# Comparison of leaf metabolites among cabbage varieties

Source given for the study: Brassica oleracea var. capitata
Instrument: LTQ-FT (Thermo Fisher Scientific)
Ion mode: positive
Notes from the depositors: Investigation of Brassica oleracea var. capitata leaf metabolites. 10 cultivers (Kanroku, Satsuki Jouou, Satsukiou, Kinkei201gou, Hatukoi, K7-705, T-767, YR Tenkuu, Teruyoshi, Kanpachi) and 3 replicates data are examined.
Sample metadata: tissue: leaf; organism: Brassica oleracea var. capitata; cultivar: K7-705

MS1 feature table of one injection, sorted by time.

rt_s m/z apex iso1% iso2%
673 1140.654 8.5e3 - -
675 613.159 5.1e4 - -
675 249.206 1.7e4 - -
675 307.585 1.6e4 - -
675 268.061 1.0e4 - -
675 198.185 9.8e3 - -
677 307.081 1.9e4 - -
677 334.149 1.7e4 - -
677 307.077 1.5e4 - -
677 308.000 8.6e3 - -
677 308.081 7.9e3 - -
678 540.612 3.7e4 - -
678 470.357 1.7e4 - -
678 1146.752 1.5e4 - -
678 812.418 9.1e3 - -
678 380.037 8.0e3 - -
680 249.206 1.8e4 - -
687 540.946 2.2e4 - -
687 235.182 2.1e4 - -
687 324.207 1.2e4 - -
687 198.185 9.0e3 - -
689 195.087 9.0e3 - -
693 753.065 1.3e4 - -
693 539.626 1.1e4 - -
695 382.029 1.3e4 - -
695 610.295 9.2e3 - -
697 541.280 1.2e4 - -
698 607.264 9.9e3 - -
698 198.185 8.6e3 - -
701 625.275 1.8e4 - -
701 380.300 1.3e4 - -
701 294.264 8.8e3 - -
703 173.128 5.8e4 - -
703 149.074 2.0e4 - -
703 782.255 1.4e4 - -
703 755.062 1.0e4 - -
705 263.138 1.6e4 - -
707 286.103 3.8e4 - -
707 379.038 3.6e4 - -
707 1123.677 2.1e4 79 -
707 1139.650 1.6e4 - -
707 376.116 1.5e4 - -
710 541.101 1.4e4 - -
712 149.074 2.6e4 - -
712 470.356 1.5e4 - -
715 266.232 3.5e4 - -
715 381.035 1.3e4 - -
717 236.184 2.9e4 - -
719 469.353 3.3e4 47 -
719 235.182 2.3e4 - -
721 381.035 1.5e4 - -
724 173.126 4.8e4 - -
726 380.300 4.7e4 - -
726 132.102 4.4e4 - -
726 132.101 1.3e4 - -
728 319.149 4.7e4 - -
728 173.129 4.6e4 - -
728 1232.789 4.6e4 78 -
728 1495.726 3.1e4 - -
728 263.146 2.6e4 - -
728 264.144 2.3e4 - -
728 177.105 1.9e4 - -
728 811.376 1.5e4 - -
730 377.041 5.1e4 - -
730 1101.619 1.1e4 - -
731 149.074 4.7e4 - -
731 610.273 1.6e4 - -
733 313.115 4.2e4 - -
733 263.084 1.8e4 - -
734 223.108 3.8e4 - -
734 369.129 2.4e4 - -
734 263.086 2.2e4 - -
734 380.037 8.2e3 - -
736 811.401 1.9e4 - -
736 377.032 1.4e4 - -
738 297.040 1.8e4 - -
738 382.029 1.4e4 - -
742 249.206 1.8e4 - -
744 266.232 3.3e4 - -
748 611.213 8.9e3 - -
750 173.127 4.0e4 - -
750 173.129 2.8e4 - -
750 164.074 2.3e4 - -
750 132.102 2.3e4 - -
750 380.300 1.7e4 - -
752 173.126 4.7e4 - -
752 609.270 4.4e4 - -
752 323.069 3.8e4 - -
752 1232.790 2.8e4 71 -
752 384.219 2.2e4 - -
752 811.904 1.9e4 - -
752 223.555 1.4e4 - -
752 324.207 1.2e4 - -
754 249.206 1.9e4 - -
754 640.286 9.1e3 - -
756 284.097 2.8e4 - -
756 755.063 1.3e4 - -
758 612.208 2.8e4 - -
760 610.211 2.3e4 - -
760 268.061 1.6e4 - -
762 664.228 1.0e4 - -
766 266.232 3.3e4 - -
767 645.120 1.6e4 - -
767 324.065 1.4e4 - -
770 323.062 5.7e4 25 -
770 381.035 1.6e4 - -
770 224.185 1.3e4 - -
770 198.185 8.2e3 - -
770 308.000 7.9e3 - -
773 198.185 1.1e4 - -
773 308.000 1.1e4 - -
773 1121.731 7.7e3 - -
775 796.272 2.1e4 51 107
775 382.029 1.1e4 - -
775 342.138 8.0e3 - -
777 342.140 5.9e4 - -
777 268.061 1.5e4 - -
777 274.006 9.9e3 - -
779 811.919 2.8e4 - -
779 798.247 2.6e4 - -
779 781.222 2.4e4 - -
779 1140.655 9.7e3 - -
779 294.263 7.9e3 - -
784 324.207 1.4e4 - -
786 1147.756 1.7e4 51 -
787 236.184 3.9e4 - -
787 470.357 2.5e4 - -
787 268.061 1.9e4 - -
787 381.035 1.9e4 - -
787 249.206 1.8e4 - -
787 391.284 1.4e4 - -
791 551.351 2.4e4 - -
791 274.006 8.7e3 - -
793 1146.753 2.5e4 - -
793 198.185 8.7e3 - -
793 195.087 8.7e3 - -
796 469.353 5.5e4 - -
796 834.407 8.8e3 - -
798 325.139 2.1e4 - -
798 224.185 1.5e4 - -
800 539.615 1.1e4 - -
800 294.264 1.0e4 - -
800 469.348 8.7e3 - -
802 236.184 3.8e4 - -
802 308.269 7.9e3 - -
804 540.612 4.6e4 78 -
804 610.296 8.9e3 - -
806 274.006 9.5e3 - -
806 1119.647 8.0e3 - -
808 379.029 8.2e3 - -
811 309.997 9.9e3 - -
813 508.148 2.6e4 - -
813 382.029 1.6e4 - -
815 607.264 1.3e4 - -
815 376.046 1.2e4 - -
815 222.037 8.6e3 - -
815 612.289 8.5e3 - -
817 613.211 8.4e3 - -
819 470.357 2.4e4 - -
821 198.185 1.3e4 - -
823 360.132 2.6e4 - -
823 381.035 1.9e4 - -
823 294.263 1.1e4 - -
823 641.270 1.1e4 - -
823 819.414 8.3e3 - -
825 325.137 5.0e4 - -
827 224.185 1.4e4 - -
829 541.281 1.5e4 - -
831 328.160 3.2e4 - -
831 249.206 1.9e4 - -
833 379.038 4.5e4 - -
833 247.129 1.0e4 - -
833 207.159 8.3e3 - -
833 495.114 8.0e3 - -
835 377.041 5.6e4 - -
835 508.148 1.7e4 - -
835 198.185 1.3e4 - -
837 269.813 8.5e3 - -
840 266.232 4.0e4 - -
840 294.263 1.3e4 - -
840 274.006 1.0e4 - -
842 308.000 9.8e3 - -
842 1118.645 9.8e3 - -
842 1121.730 8.9e3 - -
844 236.184 4.3e4 - -
844 224.185 1.6e4 - -
844 269.809 7.8e3 - -
846 324.207 1.3e4 - -
848 236.184 3.5e4 - -
848 165.058 1.4e4 - -
848 210.116 1.4e4 - -
848 540.088 1.3e4 - -
848 380.039 1.0e4 - -
849 551.852 1.6e4 - -
849 382.029 1.3e4 - -
849 309.997 9.4e3 - -
851 381.035 1.9e4 - -
851 489.160 1.7e4 - -
851 320.133 1.4e4 - -
854 337.160 1.1e4 - -
